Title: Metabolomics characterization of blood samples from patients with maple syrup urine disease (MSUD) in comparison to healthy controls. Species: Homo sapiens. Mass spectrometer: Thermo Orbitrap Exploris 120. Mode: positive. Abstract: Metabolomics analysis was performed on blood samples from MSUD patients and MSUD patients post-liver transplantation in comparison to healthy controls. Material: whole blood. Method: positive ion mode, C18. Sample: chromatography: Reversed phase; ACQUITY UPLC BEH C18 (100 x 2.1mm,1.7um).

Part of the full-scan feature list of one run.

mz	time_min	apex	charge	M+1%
252.9985	7.61	3.7e6	-	-
206.1134	7.61	3.4e6	-	-
177.0969	7.61	3.2e6	-	-
166.0878	7.61	2.7e6	-	-
111.5584	7.61	2.5e6	-	-
299.9449	7.61	1.1e7	-	-
181.0819	7.61	1.0e7	-	-
101.0450	7.61	8.8e6	-	-
207.1074	7.61	8.4e6	-	-
221.1594	7.61	8.2e6	-	-
140.5258	7.61	7.6e6	-	-
172.1331	7.61	6.9e6	-	-
104.0494	7.61	5.4e6	-	-
360.0024	7.61	5.3e6	-	-
405.8938	7.61	5.1e6	-	-
318.9759	7.61	4.9e6	-	-
186.0609	7.61	4.7e6	-	-
320.9733	7.61	4.4e6	-	-
186.1156	7.61	3.8e6	-	-
200.0615	7.61	3.7e6	-	-
422.9269	7.61	3.5e6	-	-
417.9215	7.61	3.4e6	-	-
184.0817	7.61	3.3e6	-	-
210.1278	7.61	3.2e6	-	-
89.5453	7.61	3.1e6	-	-
234.9883	7.61	2.9e6	-	-
75.0328	7.61	2.9e6	-	-
407.8914	7.61	2.7e6	-	-
200.0821	7.61	2.4e6	-	-
97.0012	7.62	9.3e6	-	-
256.0511	7.62	8.4e6	-	-
84.0380	7.62	7.7e6	-	-
442.9846	7.62	7.3e6	1	47
130.5219	7.62	6.7e6	-	-
217.1156	7.62	6.1e6	-	-
434.9536	7.62	5.7e6	-	-
269.0101	7.62	5.6e6	-	-
209.0254	7.62	5.4e6	-	-
113.0762	7.62	5.3e6	-	-
184.9603	7.62	4.7e6	-	-
124.0738	7.62	4.1e6	-	-
257.0524	7.62	3.7e6	-	-
124.0608	7.62	3.4e6	-	-
239.0175	7.62	3.2e6	-	-
385.9299	7.62	3.0e6	-	-
275.0817	7.62	2.9e6	-	-
270.9449	7.62	2.6e6	-	-
99.0294	7.63	1.1e7	-	-
329.0047	7.63	9.8e6	-	-
91.0451	7.63	9.3e6	-	-
179.0537	7.63	8.6e6	-	-
237.0203	7.63	8.5e6	-	-
232.1210	7.63	8.3e6	-	-
415.9227	7.63	7.9e6	-	-
218.9832	7.63	7.6e6	-	-
310.9750	7.63	6.8e6	-	-
311.9713	7.63	6.8e6	-	-
228.0563	7.63	6.7e6	-	-
425.9513	7.63	6.3e6	-	-
92.0431	7.63	6.3e6	-	-
157.0708	7.63	5.9e6	-	-
240.9526	7.63	5.5e6	-	-
337.9686	7.63	5.3e6	-	-
162.0792	7.63	5.1e6	-	-
149.0426	7.63	4.8e6	-	-
149.0477	7.63	4.8e6	-	-
183.9635	7.63	4.7e6	-	-
181.0306	7.63	4.4e6	-	-
414.9263	7.63	4.2e6	-	-
416.9232	7.63	3.7e6	-	-
307.0715	7.63	3.6e6	-	-
137.0376	7.63	3.6e6	-	-
395.9590	7.63	3.4e6	-	-
433.9574	7.63	3.4e6	-	-
219.9839	7.63	3.0e6	-	-
175.0687	7.63	2.3e6	-	-
417.0563	7.63	2.0e6	-	-
423.9539	7.64	1.3e7	-	-
204.1261	7.64	1.1e7	-	-
301.9422	7.64	8.6e6	-	-
424.9550	7.64	8.4e6	-	-
160.5505	7.64	8.3e6	2	28
288.0406	7.64	8.1e6	-	-
413.9248	7.64	7.1e6	-	-
117.0398	7.64	7.1e6	-	-
119.0554	7.64	6.7e6	-	-
158.0660	7.64	6.6e6	-	-
200.9728	7.64	6.6e6	-	-
432.9559	7.64	6.0e6	-	-
300.9461	7.64	5.3e6	-	-
330.0057	7.64	4.8e6	-	-
219.1437	7.64	4.5e6	-	-
426.9529	7.64	4.4e6	-	-
179.1125	7.64	4.4e6	-	-
398.0260	7.64	4.2e6	-	-
176.0891	7.64	4.0e6	-	-
89.1158	7.64	3.8e6	-	-
151.5357	7.64	3.8e6	-	-
286.9580	7.64	3.7e6	-	-
113.1074	7.64	3.2e6	-	-
105.0612	7.64	3.1e6	-	-
182.1463	7.64	2.8e6	-	-
258.9189	7.64	2.7e6	-	-
486.8786	7.64	2.5e6	-	-
489.8785	7.64	2.3e6	-	-
406.8947	7.64	2.2e6	-	-
369.0045	7.64	2.2e6	-	-
184.0982	7.64	1.2e7	-	-
194.1556	7.64	9.5e6	-	-
187.0813	7.64	6.6e6	-	-
95.5427	7.64	5.6e6	-	-
115.0115	7.64	5.0e6	-	-
112.5660	7.64	4.8e6	-	-
165.0508	7.64	4.2e6	-	-
377.1927	7.64	4.0e6	-	-
148.0508	7.64	3.9e6	-	-
331.0023	7.64	3.7e6	-	-
477.3025	7.64	3.6e6	-	-
505.2597	7.64	3.5e6	-	-
435.2345	7.64	3.2e6	-	-
256.9905	7.64	2.5e6	-	-
145.0720	7.64	2.4e6	-	-
472.3471	7.64	2.0e6	-	-
130.0168	7.65	1.4e7	-	-
92.0529	7.65	1.1e7	-	-
524.2910	7.65	4.0e6	-	-
139.0307	7.65	3.2e6	-	-
142.0098	7.65	2.7e6	-	-
161.5492	7.65	2.5e6	-	-
169.0505	7.65	2.4e6	-	-
170.0783	7.65	2.3e6	-	-
205.0918	7.65	2.3e6	-	-
71.0296	7.66	8.4e6	-	-
112.0181	7.66	8.1e6	-	-
92.5415	7.66	6.8e6	-	-
150.9997	7.66	6.4e6	-	-
83.0361	7.66	6.3e6	-	-
170.0578	7.66	6.0e6	-	-
165.0674	7.66	5.3e6	-	-
100.0503	7.66	4.2e6	-	-
403.8962	7.66	4.0e6	-	-
161.0832	7.66	3.8e6	-	-
141.9833	7.66	3.7e6	-	-
131.0224	7.66	2.7e6	-	-
207.6697	7.66	2.6e6	-	-
126.0412	7.66	2.4e6	-	-
176.9530	7.66	2.1e6	-	-
289.9947	7.66	1.5e6	-	-
184.9852	7.67	1.0e7	-	-
414.3050	7.67	3.9e6	-	-
99.5125	7.67	3.8e6	-	-
139.9877	7.67	9.6e6	-	-
104.0626	7.67	8.7e6	-	-
140.9956	7.67	4.1e6	-	-
90.5073	7.67	3.6e6	-	-
239.9663	7.67	3.3e6	-	-
89.5453	7.67	2.5e6	-	-
377.9684	7.67	2.1e6	-	-
415.2107	7.67	2.0e6	-	-
174.9566	7.68	6.8e6	-	-
186.9807	7.68	4.0e6	-	-
139.0177	7.68	3.5e6	-	-
291.0072	7.68	2.4e6	-	-
73.0285	7.68	2.2e6	-	-
101.9774	7.68	2.2e6	-	-
400.2819	7.68	1.7e6	-	-
90.5262	7.69	1.3e7	-	-
81.5210	7.69	7.9e6	-	-
97.9916	7.69	3.9e6	-	-
300.0234	7.69	2.7e6	-	-
158.0487	7.69	2.6e6	-	-
111.5221	7.69	2.4e6	-	-
320.0668	7.69	2.3e6	-	-
284.0210	7.69	2.2e6	-	-
287.0137	7.69	2.2e6	-	-
147.5159	7.69	2.0e6	-	-
112.9785	7.69	1.4e6	-	-
245.1354	7.69	1.4e6	-	-
228.0825	7.70	3.6e6	-	-
99.5314	7.70	3.0e6	-	-
263.2364	7.70	2.1e6	-	-
197.0785	7.70	2.0e6	-	-
267.0192	7.70	2.0e6	-	-
271.9764	7.70	2.0e6	-	-
154.0048	7.70	1.6e6	-	-
186.0435	7.70	8.7e6	-	-
256.2629	7.70	6.1e6	-	-
111.0393	7.70	4.6e6	-	-
151.0280	7.70	3.7e6	-	-
247.9557	7.70	2.5e6	-	-
270.9638	7.70	2.3e6	-	-
223.0924	7.70	1.6e6	-	-
134.0423	7.70	1.3e6	-	-
145.0170	7.71	3.5e6	-	-
119.9877	7.71	3.3e6	-	-
310.3097	7.71	2.8e6	-	-
356.2635	7.71	2.6e6	-	-
281.2662	7.71	2.1e6	-	-
163.0275	7.71	1.2e6	-	-
203.1697	7.71	1.1e6	-	-
111.5495	7.72	2.8e6	-	-
185.0657	7.72	1.3e6	-	-
168.0160	7.74	1.2e6	-	-
103.0949	7.74	1.0e6	-	-
265.2520	7.74	1.8e6	-	-
94.0645	7.74	1.8e6	-	-
94.0522	7.74	1.6e6	-	-
303.0564	7.74	1.3e6	-	-
112.0131	7.74	9.0e5	-	-
176.0320	7.75	9.7e5	-	-
102.0916	7.76	1.1e7	-	-
141.0095	7.76	1.1e6	-	-
173.1410	7.76	1.1e6	-	-
175.0688	7.76	1.1e6	-	-
111.0606	7.76	9.9e5	-	-
221.9416	7.76	9.5e5	-	-
254.2473	7.77	9.9e5	-	-
137.0213	7.77	9.3e5	-	-
156.0104	7.77	1.3e6	-	-
82.0399	7.77	1.1e6	-	-
413.9250	7.77	1.1e6	-	-
397.2784	7.77	1.1e6	-	-
257.2662	7.77	1.0e6	-	-
246.0224	7.77	9.4e5	-	-
124.0437	7.78	4.2e6	-	-
351.9707	7.78	1.2e6	-	-
151.0495	7.78	1.2e6	-	-
91.5427	7.79	1.0e7	-	-
94.0418	7.79	2.7e6	-	-
73.0284	7.79	1.4e6	-	-
74.5343	7.79	1.0e6	-	-
240.9524	7.80	1.1e6	-	-
108.0809	7.80	8.7e5	-	-
130.0167	7.81	7.5e6	-	-
190.1008	7.81	1.1e6	-	-
281.1951	7.81	8.7e5	-	-
205.0916	7.81	8.3e5	-	-
94.0287	7.82	2.7e6	-	-
151.0276	7.82	1.9e6	-	-
239.0167	7.82	9.9e5	-	-
140.0379	7.82	8.3e5	-	-
170.0574	7.84	1.5e6	-	-
82.5346	7.84	1.5e6	-	-
92.0439	7.84	1.0e6	-	-
170.1084	7.84	9.4e5	-	-
84.0668	7.88	2.4e6	-	-
82.5409	7.89	1.3e6	-	-
94.0291	7.93	1.0e6	-	-
114.0734	7.94	8.3e6	-	-
114.0914	7.95	1.0e7	-	-
103.1120	7.95	7.0e6	-	-
